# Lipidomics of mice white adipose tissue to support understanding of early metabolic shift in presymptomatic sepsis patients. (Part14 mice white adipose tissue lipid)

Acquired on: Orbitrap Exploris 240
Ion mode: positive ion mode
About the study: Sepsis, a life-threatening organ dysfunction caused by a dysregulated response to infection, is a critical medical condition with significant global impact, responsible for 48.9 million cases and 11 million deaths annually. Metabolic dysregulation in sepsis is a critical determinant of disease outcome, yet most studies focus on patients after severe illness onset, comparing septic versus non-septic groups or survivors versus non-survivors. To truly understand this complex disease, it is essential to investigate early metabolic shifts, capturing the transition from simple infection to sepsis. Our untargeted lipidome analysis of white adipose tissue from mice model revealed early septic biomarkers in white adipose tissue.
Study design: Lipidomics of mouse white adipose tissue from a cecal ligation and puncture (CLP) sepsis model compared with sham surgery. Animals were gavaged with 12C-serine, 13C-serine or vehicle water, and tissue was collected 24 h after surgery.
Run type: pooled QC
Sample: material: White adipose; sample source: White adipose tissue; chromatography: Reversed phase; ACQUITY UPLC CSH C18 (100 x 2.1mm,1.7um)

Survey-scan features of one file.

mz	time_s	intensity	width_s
1211.341	993	1.4e6	4
1047.317	996	8.7e5	3
1248.350	999	1.1e6	3
876.802	1000	3.4e6	5
850.786	1000	2.0e6	5
855.742	1000	9.8e5	5
897.731	1000	7.6e5	5
902.817	1000	2.8e6	5
824.770	1000	1.8e6	5
881.757	1000	1.7e6	5
932.864	1000	1.6e6	4
907.773	1000	1.4e6	5
958.880	1000	1.1e6	5
880.833	1000	9.9e5	4
906.848	1000	8.7e5	5
829.726	1000	8.7e5	5
923.747	1000	7.5e5	5
918.849	1000	6.7e5	5
1084.827	1002	1.3e6	3
1285.360	1004	6.7e5	4
1322.869	1010	1.0e6	3
1158.846	1014	6.5e5	3
1359.878	1014	7.4e5	4
852.802	1016	9.2e5	5
880.833	1032	6.4e5	5
228.105	1208	7.8e5	177
388.394	1259	4.1e6	30
360.363	1259	2.1e6	8
488.301	1260	2.1e6	3
415.212	1260	8.5e5	2
295.957	1260	7.9e5	41
226.951	1262	1.4e6	8
288.922	1262	8.4e5	12
1072.308	1269	6.4e5	3
